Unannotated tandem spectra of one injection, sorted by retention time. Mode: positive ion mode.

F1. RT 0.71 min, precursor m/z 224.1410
tall (> 30 %): 165.0552 121.0656. medium (10–30 %): 93.0700 166.0584. short (≤ 10 %): 79.0549 130.0508 210.0422 122.0687 210.0870.

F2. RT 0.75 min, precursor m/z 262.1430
tall (> 30 %): 244.1190 216.1235 248.1142. medium (10–30 %): 118.0880 72.0814 186.9539 198.1127 130.0840 150.9508 234.1319.

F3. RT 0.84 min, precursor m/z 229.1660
tall (> 30 %): 142.0874 150.9519. medium (10–30 %): 194.0825 70.0651 86.0970 98.0973 212.1287 98.0606 169.9080 124.0763.

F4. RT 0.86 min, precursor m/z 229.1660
tall (> 30 %): 150.9519 142.0871 194.0817. medium (10–30 %): 212.0934 180.9445 127.0394 98.0605 182.0835 132.9390 98.0977.

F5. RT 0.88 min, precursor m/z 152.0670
tall (> 30 %): 135.0310 113.9638 72.9371. medium (10–30 %): 110.0356 99.0081. short (≤ 10 %): 136.0339 136.0771 136.0145 137.0216.

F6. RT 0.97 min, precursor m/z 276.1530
tall (> 30 %): 258.1341 230.1376 244.9561 198.9693. medium (10–30 %): 86.0959 132.1023 212.1295 260.1127 170.9763 150.9515.

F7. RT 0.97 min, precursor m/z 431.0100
tall (> 30 %): 198.9686 266.9950 154.9801 187.0057. medium (10–30 %): 278.9563 226.9838 213.0208 310.9862 298.1148 182.9955.

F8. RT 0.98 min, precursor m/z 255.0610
tall (> 30 %): 195.1134 178.9473. medium (10–30 %): 134.9558 196.1146 194.1294 113.0606. short (≤ 10 %): 179.9603 136.9305 129.1017 212.1290.

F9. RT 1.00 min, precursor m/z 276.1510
tall (> 30 %): 230.1408 244.9561 164.9680 258.1375 198.9680 170.9772. medium (10–30 %): 260.1129 150.9524 172.9718 86.0965.

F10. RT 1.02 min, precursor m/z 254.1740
tall (> 30 %): 195.1137. medium (10–30 %): 194.1286 196.1170. short (≤ 10 %): 237.1347.

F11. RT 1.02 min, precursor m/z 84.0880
tall (> 30 %): 75.1183 76.3761 59.3810 59.8061 75.7519.

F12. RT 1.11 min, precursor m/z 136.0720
tall (> 30 %): 98.9617 119.0361 98.9835 106.9997. medium (10–30 %): 96.9600 94.0401 80.9448 80.9770 76.9978 122.0379.

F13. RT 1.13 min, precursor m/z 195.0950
tall (> 30 %): 138.0672 133.9487 113.9641. medium (10–30 %): 118.9250 135.0439 134.9561 136.9332 110.0726. short (≤ 10 %): 113.9390 139.0674.

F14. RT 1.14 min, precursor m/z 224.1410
tall (> 30 %): 165.0554 178.0732 121.0655. medium (10–30 %): 93.0712 167.0713 182.0837 179.0766. short (≤ 10 %): 177.0538 166.0592 119.0504.

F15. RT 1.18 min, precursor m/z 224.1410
tall (> 30 %): 178.0860 165.0555 132.0822. medium (10–30 %): 121.0650 178.0712 167.0712 93.0702 179.0904. short (≤ 10 %): 177.0551 166.0598.

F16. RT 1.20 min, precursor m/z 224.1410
tall (> 30 %): 178.0868 165.0556 132.0816. medium (10–30 %): 93.0702 121.0659 167.0712 179.0895. short (≤ 10 %): 182.0832 180.0674 177.0574.

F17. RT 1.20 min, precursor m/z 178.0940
tall (> 30 %): 132.0811 139.0020. medium (10–30 %): 119.0493 105.0720 147.0444 153.1392 95.9744 117.9339 98.9628 136.0755.

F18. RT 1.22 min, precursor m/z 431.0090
tall (> 30 %): 198.9694 266.9958 187.0051 310.9853 154.9798 226.9862. medium (10–30 %): 278.9591 183.0005 170.9762 213.0216.

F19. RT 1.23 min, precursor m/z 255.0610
tall (> 30 %): 178.9482 134.9561 196.0976 193.0983 195.1133 179.9652. medium (10–30 %): 238.1179 166.9434 216.9785 195.0673.

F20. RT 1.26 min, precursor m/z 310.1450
tall (> 30 %): 292.1182 264.1232 166.0863 120.0815 178.0867. medium (10–30 %): 132.0810 293.1213 246.1131 265.1266 127.0399.

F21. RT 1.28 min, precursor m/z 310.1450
tall (> 30 %): 292.1185 264.1233 166.0871 120.0814. medium (10–30 %): 132.0813 178.0866 246.1124 293.1214 244.0964 265.1260.

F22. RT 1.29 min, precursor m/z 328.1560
tall (> 30 %): 310.1292 292.1184 264.1235 166.0869. medium (10–30 %): 311.1324 120.0813 178.0869 293.1219. short (≤ 10 %): 246.1124 244.0976.

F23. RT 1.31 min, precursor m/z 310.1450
tall (> 30 %): 292.1177 264.1233 166.0870. medium (10–30 %): 120.0817 178.0876 132.0815 244.0974 246.1122 293.1201 265.1265.

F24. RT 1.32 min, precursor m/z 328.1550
tall (> 30 %): 310.1285 292.1178 264.1233. medium (10–30 %): 166.0867 311.1322 293.1216 178.0871 120.0813 244.0966. short (≤ 10 %): 132.0813.

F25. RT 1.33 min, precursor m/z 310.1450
tall (> 30 %): 292.1184 264.1234 166.0871. medium (10–30 %): 120.0812 132.0816 178.0876 244.0977 293.1218 246.1120 265.1259.

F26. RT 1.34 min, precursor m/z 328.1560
tall (> 30 %): 310.1290 292.1179 264.1229. medium (10–30 %): 178.0871 166.0872 311.1327 293.1217 120.0817 132.0818 246.1119.

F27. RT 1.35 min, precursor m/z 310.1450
tall (> 30 %): 292.1177 264.1239. medium (10–30 %): 166.0871 120.0811 246.1118 293.1205 244.0958 178.0865 132.0811 161.0689.

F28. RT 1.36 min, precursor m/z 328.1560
tall (> 30 %): 310.1294 292.1180 264.1226. medium (10–30 %): 166.0865 311.1321 178.0873 293.1217 120.0815 132.0808. short (≤ 10 %): 244.0965.

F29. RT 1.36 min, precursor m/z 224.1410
tall (> 30 %): 165.0552 93.0709 121.0656. medium (10–30 %): 180.0665 182.0815 84.0806 181.1348 136.0759 79.0542 178.0871.

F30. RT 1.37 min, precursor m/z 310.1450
tall (> 30 %): 292.1167 264.1233 166.0872. medium (10–30 %): 120.0815 293.1212 246.1131 178.0866 132.0822 244.0984 265.1265.

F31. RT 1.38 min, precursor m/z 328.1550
tall (> 30 %): 310.1283 292.1178 264.1225 178.0874. medium (10–30 %): 166.0878 311.1317 293.1209 120.0811 132.0807 244.0986.

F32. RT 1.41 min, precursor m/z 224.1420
tall (> 30 %): 180.0664 165.0549 182.0815. medium (10–30 %): 152.0710 93.0707 136.0758 121.0658 208.0615 70.0653. short (≤ 10 %): 181.0696.

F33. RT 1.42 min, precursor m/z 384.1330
tall (> 30 %): 252.0729. medium (10–30 %): 253.0759. short (≤ 10 %): 193.0867 161.0613 162.0782 234.0622.

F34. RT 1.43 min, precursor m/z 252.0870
tall (> 30 %): 169.9065. medium (10–30 %): 162.0783 234.0622 166.0861 192.0531 151.8941 136.0635 236.1012 193.0825 136.9306.

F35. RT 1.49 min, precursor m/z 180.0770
tall (> 30 %): 97.9689 141.9590. medium (10–30 %): 152.0722 113.9637 98.9620 163.0784 100.9330 139.0023 136.0762. short (≤ 10 %): 164.0763.

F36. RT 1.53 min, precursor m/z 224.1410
tall (> 30 %): 165.0552 180.0668. medium (10–30 %): 93.0705 121.0657 97.9694 182.0813 166.0586 136.0753 141.9590 79.0545.

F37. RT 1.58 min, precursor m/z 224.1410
tall (> 30 %): 165.0552 93.0704. medium (10–30 %): 121.0656 180.0652 166.0588 97.9694 208.0599 141.9625. short (≤ 10 %): 182.0823 209.0787.

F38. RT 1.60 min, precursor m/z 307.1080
tall (> 30 %): 164.9879 230.9174 182.9977 249.8721 85.0290 127.0349 274.1198 145.0503 290.1963. medium (10–30 %): 103.0396.

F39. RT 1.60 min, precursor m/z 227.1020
tall (> 30 %): 169.9056 116.0715 86.0972 182.1550 182.0828. medium (10–30 %): 209.0788 136.0753 180.0653 150.9518 189.9367.

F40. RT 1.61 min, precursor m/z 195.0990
tall (> 30 %): 138.0675 113.9646. medium (10–30 %): 140.0473 133.9483 135.0441 72.9363 114.9493 124.0391. short (≤ 10 %): 118.9258 113.9439.

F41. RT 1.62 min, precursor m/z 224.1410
tall (> 30 %): 165.0552 121.0650. medium (10–30 %): 182.1547 93.0707 97.9694 166.0601 79.0543 141.9603. short (≤ 10 %): 180.0663 182.0807.

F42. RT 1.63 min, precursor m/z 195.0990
tall (> 30 %): 138.0668 113.9641. medium (10–30 %): 72.9372 135.0447 133.9482 114.9483 136.9337 151.0401. short (≤ 10 %): 113.9413 110.0728.

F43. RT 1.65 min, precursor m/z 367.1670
tall (> 30 %): 229.0970 349.1389 332.1135 188.0711 276.1236. medium (10–30 %): 331.1290 258.1121 333.1166 230.1003 350.1414.

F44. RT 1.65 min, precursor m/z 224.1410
tall (> 30 %): 165.0551 93.0704. medium (10–30 %): 121.0654 182.0813 136.0767 97.9689 166.0573 164.0723. short (≤ 10 %): 79.0540 141.9610.

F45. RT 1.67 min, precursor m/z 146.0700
tall (> 30 %): 118.0654. medium (10–30 %): 91.0541 119.0489 119.0690. short (≤ 10 %): 96.9607 89.9406 112.9552 105.9564 103.9554.

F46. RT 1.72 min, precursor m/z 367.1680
tall (> 30 %): 229.0973 217.0974 332.1120 349.1395 205.0163 264.9788 276.1241 202.9765 188.0716 144.0811.

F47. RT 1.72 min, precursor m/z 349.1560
tall (> 30 %): 205.0172. medium (10–30 %): 238.9548. short (≤ 10 %): 332.1147 219.9787 229.0943 252.8277 191.0839 223.0290 173.9792 331.1298.

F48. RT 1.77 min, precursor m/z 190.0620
tall (> 30 %): 144.0452 172.0398. medium (10–30 %): 162.0560. short (≤ 10 %): 145.0486 150.9521 173.0431.

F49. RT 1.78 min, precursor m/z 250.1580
tall (> 30 %): 84.0816. short (≤ 10 %): 85.0843.

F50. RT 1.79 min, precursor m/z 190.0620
tall (> 30 %): 144.0450 172.0402. medium (10–30 %): 162.0555 150.9523 135.0447. short (≤ 10 %): 145.0552 145.0446 132.9418 173.0428 135.9291.

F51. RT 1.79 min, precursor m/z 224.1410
tall (> 30 %): 165.0553. medium (10–30 %): 121.0657 93.0706 210.0763. short (≤ 10 %): 166.0595 94.0747 136.0772 181.0477 97.9688 79.0546.

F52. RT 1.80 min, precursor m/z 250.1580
tall (> 30 %): 84.0814. short (≤ 10 %): 85.0843.

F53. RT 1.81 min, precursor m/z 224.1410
tall (> 30 %): 165.0552. medium (10–30 %): 93.0701 121.0643 136.0757 210.0796. short (≤ 10 %): 140.9673 79.0544 141.9609 166.0583 97.9689.

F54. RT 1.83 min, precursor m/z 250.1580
tall (> 30 %): 84.0813. medium (10–30 %): 169.9068. short (≤ 10 %): 85.0840 193.0872 168.9965 213.0206.

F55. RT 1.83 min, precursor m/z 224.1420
tall (> 30 %): 165.0556. medium (10–30 %): 93.0706 121.0656 210.0765 97.9701. short (≤ 10 %): 166.0598 182.0817 79.0547 119.0479 136.0778.

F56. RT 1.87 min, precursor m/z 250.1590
tall (> 30 %): 84.0812. short (≤ 10 %): 85.0847 169.9071.

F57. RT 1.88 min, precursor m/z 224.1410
tall (> 30 %): 165.0547 121.0662. medium (10–30 %): 93.0709 210.0770 161.1087. short (≤ 10 %): 79.0538 134.0974 97.9700 94.0738 141.9610.

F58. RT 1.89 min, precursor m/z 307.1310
tall (> 30 %): 160.0971 249.8695 147.0444 236.0919 230.9153 86.0598 292.1162 110.0610 291.1391. medium (10–30 %): 290.1007.

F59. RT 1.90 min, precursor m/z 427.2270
tall (> 30 %): 343.1651 177.0551. medium (10–30 %): 373.1756 344.1684 409.1954 391.1865 265.1537. short (≤ 10 %): 178.0583 246.1144 248.1286.

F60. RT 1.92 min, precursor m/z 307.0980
tall (> 30 %): 127.0392 230.9166 136.0633 293.1869 109.0293 292.1176 103.0379 137.0945 163.0777 70.0640.

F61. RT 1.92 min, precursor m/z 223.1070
tall (> 30 %): 165.0550. medium (10–30 %): 93.0699 121.0649 79.0540 97.9682. short (≤ 10 %): 166.0578 119.0503 141.9582 207.1221 221.0498.

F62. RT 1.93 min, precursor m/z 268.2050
tall (> 30 %): 142.0873. short (≤ 10 %): 143.0918.

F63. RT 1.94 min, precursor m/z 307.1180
tall (> 30 %): 127.0383 85.0294 230.9164. medium (10–30 %): 103.0387 249.8738 165.0907 145.0516 147.0442 97.0284 139.0421.

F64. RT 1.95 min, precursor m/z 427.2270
tall (> 30 %): 343.1656 177.0550. medium (10–30 %): 344.1684 373.1761 409.1964 277.1544. short (≤ 10 %): 391.1864 265.1542 178.0584 248.1274.

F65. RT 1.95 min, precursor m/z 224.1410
tall (> 30 %): 165.0559 93.0708. medium (10–30 %): 210.1489 121.0656. short (≤ 10 %): 97.9698 166.0574 154.0870 119.0502 210.0773 79.0549.

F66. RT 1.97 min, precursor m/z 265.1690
tall (> 30 %): 177.0556 142.0867. medium (10–30 %): 250.1801 163.0393. short (≤ 10 %): 178.0585 248.1283 114.0565 143.0913 145.0279 128.0704.

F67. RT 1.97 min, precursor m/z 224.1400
tall (> 30 %): 210.1494. medium (10–30 %): 165.0556 154.0873. short (≤ 10 %): 164.1430 121.0655 93.0699.

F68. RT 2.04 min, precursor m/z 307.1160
tall (> 30 %): 292.1213 127.0374 103.0383 163.0776 203.0839 158.0604 147.0423 249.8710 261.0882 163.0404.

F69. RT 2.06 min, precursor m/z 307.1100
tall (> 30 %): 147.0447 262.1442 158.9964 163.0769 177.0543 307.1071 230.9162 250.8784 157.0777 137.0604.

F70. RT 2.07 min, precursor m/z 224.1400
tall (> 30 %): 165.0551 93.0709. medium (10–30 %): 121.0658 207.0667 175.0393 166.0577. short (≤ 10 %): 147.0427 123.0817 79.0560 208.1663.

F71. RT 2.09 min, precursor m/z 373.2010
tall (> 30 %): 199.0954 311.1644 212.9241 213.0759 177.0509 305.1475 335.9981 272.9424 259.0594 262.0009.

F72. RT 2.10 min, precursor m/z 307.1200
tall (> 30 %): 127.0407 105.0350 147.0440 230.9147 137.0959 85.0283 97.0284 139.0418 103.0402 99.0429.

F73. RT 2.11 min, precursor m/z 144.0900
tall (> 30 %): 91.0557 117.0703 119.0497 102.0137 127.0548 119.0871 103.9566 96.9614 128.0501. medium (10–30 %): 103.0542.

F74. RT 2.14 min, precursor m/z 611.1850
tall (> 30 %): 473.1075 593.1501 497.1068 557.1284. medium (10–30 %): 575.1374 455.0982 474.1129 443.0998 425.0845 515.1174.

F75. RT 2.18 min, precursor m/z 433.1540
tall (> 30 %): 127.0394. medium (10–30 %): 302.1619 145.0509 128.0428 226.1084. short (≤ 10 %): 273.0734 303.1614 160.0637 358.1508 271.0749.

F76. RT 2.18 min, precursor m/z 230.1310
tall (> 30 %): 147.1060 137.0597 148.1114. medium (10–30 %): 191.9367 150.9076 216.1391 94.0656 188.0706 98.9751 119.0847.

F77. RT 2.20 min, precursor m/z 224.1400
tall (> 30 %): 165.0560 121.0662. medium (10–30 %): 93.0701 97.9703 79.0548 166.0583. short (≤ 10 %): 98.0970 163.0759 167.0673 119.0507.

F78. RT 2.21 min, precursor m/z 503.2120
tall (> 30 %): 457.1862 285.0790 439.1753 503.2156 458.1908 379.1498 351.1577 369.1667 401.1995 486.2086.

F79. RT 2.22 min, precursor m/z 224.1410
tall (> 30 %): 165.0554 93.0708 121.0653. medium (10–30 %): 97.9692 102.0551 166.0594. short (≤ 10 %): 141.9587 163.0709 119.0488 79.0548.

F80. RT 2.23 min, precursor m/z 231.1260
tall (> 30 %): 193.9306 158.0969 175.9194 152.9040 188.0713 214.0869 148.1115. medium (10–30 %): 130.0664 168.0805 170.9120.

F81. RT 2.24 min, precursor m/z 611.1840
tall (> 30 %): 431.0977 329.0661 383.0760 353.0647 413.0862 449.1079 395.0764. medium (10–30 %): 432.1014 299.0560 593.1517.

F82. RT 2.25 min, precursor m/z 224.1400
tall (> 30 %): 165.0554 93.0705. medium (10–30 %): 121.0660 97.9690 166.0578 141.9598. short (≤ 10 %): 58.0659 91.0535 79.0541.

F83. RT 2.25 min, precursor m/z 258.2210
tall (> 30 %): 136.9313 216.9794 104.0712. medium (10–30 %): 163.0374 240.1933 213.0092 137.1364 178.9475 81.0695 132.0663.

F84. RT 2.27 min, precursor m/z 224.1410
tall (> 30 %): 165.0551 93.0707. medium (10–30 %): 121.0658 97.9692 123.0806. short (≤ 10 %): 166.0576 141.9585 79.0555 163.0733 207.0995.

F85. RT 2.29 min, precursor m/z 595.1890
tall (> 30 %): 457.1133 577.1550 559.1452 541.1343. medium (10–30 %): 427.1025 458.1157 475.1225 439.1028 409.0918 511.1234.

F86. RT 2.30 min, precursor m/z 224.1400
tall (> 30 %): 165.0552. medium (10–30 %): 121.0663 93.0700 166.0588 97.9701. short (≤ 10 %): 141.9584 79.0552 123.0798 163.0766 207.0639.

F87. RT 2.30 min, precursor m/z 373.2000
tall (> 30 %): 354.1942 199.0943 155.1452 355.1904 309.1062 355.2569 295.0710 167.0336 163.0729 137.0610.

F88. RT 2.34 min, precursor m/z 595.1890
tall (> 30 %): 457.1131 577.1565 559.1431. medium (10–30 %): 389.0511 541.1323 499.1222 289.0708 523.1242 427.1024 409.0899.

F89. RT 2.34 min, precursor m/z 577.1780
tall (> 30 %): 443.0975 527.1186 425.0870 545.1291 563.1401 497.1079 515.1190. medium (10–30 %): 395.0761 491.1126 407.0759.

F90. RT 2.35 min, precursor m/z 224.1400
tall (> 30 %): 165.0550 93.0706. medium (10–30 %): 121.0653 166.0575. short (≤ 10 %): 180.1017 79.0540 119.0510 190.0872 97.9697 94.0746.

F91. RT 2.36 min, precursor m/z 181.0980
tall (> 30 %): 97.9692 163.0780 123.0800 141.9597. medium (10–30 %): 98.9617 137.0972 135.0793 121.1013 135.0914 164.0774.

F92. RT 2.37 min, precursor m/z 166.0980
tall (> 30 %): 96.9619 128.9520 124.9574 136.0769. medium (10–30 %): 107.0863 121.1019 126.9574 84.9600 80.0503. short (≤ 10 %): 113.9637.

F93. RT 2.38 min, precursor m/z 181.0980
tall (> 30 %): 123.0813 97.9690 181.0946 141.9592. medium (10–30 %): 121.1004 165.0210 163.0744 137.0967 124.0794 98.9636.

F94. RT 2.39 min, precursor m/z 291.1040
tall (> 30 %): 276.1233 139.0370 291.1082 151.0982 206.0795 139.0467 147.0467 208.9555 211.0578 124.0481.

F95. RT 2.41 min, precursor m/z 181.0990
tall (> 30 %): 97.9694 141.9592. medium (10–30 %): 98.9628 123.0806 181.0992 113.9654 163.0782 165.0180 121.1020. short (≤ 10 %): 156.0644.

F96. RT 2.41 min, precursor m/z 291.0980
tall (> 30 %): 250.8784 273.0845 276.1184 214.0546 249.8739 123.0482 206.0785 258.1316. medium (10–30 %): 118.0874 260.1180.

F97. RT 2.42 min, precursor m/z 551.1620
tall (> 30 %): 497.1075 515.1185 485.1080 425.0872 467.1001 413.0860 533.1291 443.0981. medium (10–30 %): 395.0768 479.0996.

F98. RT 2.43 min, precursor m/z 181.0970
tall (> 30 %): 97.9697 181.0941 141.9593. medium (10–30 %): 98.9629 165.0185 113.9645 123.0819 138.0911 137.0974 163.0768.

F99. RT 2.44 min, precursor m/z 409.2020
tall (> 30 %): 278.1481 381.0988 163.0377 260.1400 311.0611. medium (10–30 %): 391.0876 395.1875 95.0494 382.0914 369.1333.

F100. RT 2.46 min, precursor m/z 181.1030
tall (> 30 %): 97.9691 166.0508. medium (10–30 %): 165.0190 141.9591 138.0921 98.9621 141.0576. short (≤ 10 %): 100.9331 113.9638 163.0395.

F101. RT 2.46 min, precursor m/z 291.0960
tall (> 30 %): 277.1550 250.8761 275.1030 231.0189 249.8693 174.0552 276.1281 192.0852 274.1540 192.0993.

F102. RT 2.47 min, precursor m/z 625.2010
tall (> 30 %): 487.1242 589.1563 607.1647 488.1286. medium (10–30 %): 571.1426 457.1141 505.1338 469.1124 439.1028 541.1353.

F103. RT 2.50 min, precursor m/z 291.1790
tall (> 30 %): 188.1072 276.1570 277.1444 111.0806 276.1249 169.0859 176.0135 259.1321 201.0100 231.0141.

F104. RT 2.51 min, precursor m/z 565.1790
tall (> 30 %): 427.1026 511.1243 529.1346 409.0923 547.1450 499.1242 481.1136 469.1129 457.1119 445.1117.

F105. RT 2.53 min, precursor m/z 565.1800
tall (> 30 %): 427.1033 409.0925 511.1245 529.1351 481.1138 547.1456. medium (10–30 %): 499.1238 428.1068 379.0816 512.1276.

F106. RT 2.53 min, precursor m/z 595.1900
tall (> 30 %): 449.1087 431.0980 329.0665. medium (10–30 %): 383.0764 450.1122 353.0659 413.0875 395.0761 432.1010 299.0555.

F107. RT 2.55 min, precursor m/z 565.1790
tall (> 30 %): 427.1031 511.1238 409.0918 529.1353 547.1448 499.1244. medium (10–30 %): 481.1139 428.1068 379.0823 512.1277.

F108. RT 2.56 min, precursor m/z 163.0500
tall (> 30 %): 135.0809 124.9567 68.9975 91.0557 107.0874 131.0488 135.0436 79.0542 105.0710 107.0490.

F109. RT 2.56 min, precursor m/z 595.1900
tall (> 30 %): 449.1091 431.0978 329.0662. medium (10–30 %): 383.0778 450.1117 413.0885 353.0666 432.1026 395.0759 457.1145.

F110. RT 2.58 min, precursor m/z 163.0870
tall (> 30 %): 135.0810 91.0549 107.0863. medium (10–30 %): 79.0552 105.0707 117.0706 124.9570 93.0705 121.0661 136.0849.

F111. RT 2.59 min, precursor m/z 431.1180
tall (> 30 %): 299.0548 353.0669 413.0858 395.0759 383.0786. medium (10–30 %): 354.0687 300.0584 377.0672 367.0797 365.0679.

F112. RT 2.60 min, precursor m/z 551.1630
tall (> 30 %): 497.1084 515.1189 485.1086 533.1298 425.0872 467.0974 443.0978 413.0871. medium (10–30 %): 498.1120 516.1224.

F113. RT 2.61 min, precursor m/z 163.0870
tall (> 30 %): 124.9571 135.0812 107.0879 91.0553. medium (10–30 %): 84.9603 105.0704 135.0445 119.0886 121.0632 79.0535.

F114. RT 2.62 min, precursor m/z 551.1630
tall (> 30 %): 497.1077 515.1178 485.1078 533.1287 256.0689 425.0869 443.0970 255.0648 467.0974 413.0869.

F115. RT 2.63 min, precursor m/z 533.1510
tall (> 30 %): 497.1074 515.1193 485.1072 467.0996 425.0871 498.1140. medium (10–30 %): 395.0696 413.0867 516.1183 443.0952.

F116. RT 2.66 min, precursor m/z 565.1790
tall (> 30 %): 511.1249 271.0615 427.1066 409.0939 529.1372 547.1471 457.1120 441.1920 512.1259 427.0872.

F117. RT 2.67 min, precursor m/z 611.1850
tall (> 30 %): 287.0555. medium (10–30 %): 303.0873 288.0596 449.1024. short (≤ 10 %): 85.0282 303.0532 413.1263 304.0871 177.0542 328.0546.

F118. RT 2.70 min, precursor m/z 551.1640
tall (> 30 %): 497.1075 515.1186 485.1073 425.0863 443.0966 533.1296 413.0872 467.0975 498.1121. medium (10–30 %): 516.1223.

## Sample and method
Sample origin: Camellia sinensis
Material: green tea
Project: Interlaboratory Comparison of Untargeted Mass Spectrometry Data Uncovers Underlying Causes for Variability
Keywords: natural products, green tea, comparison
MassIVE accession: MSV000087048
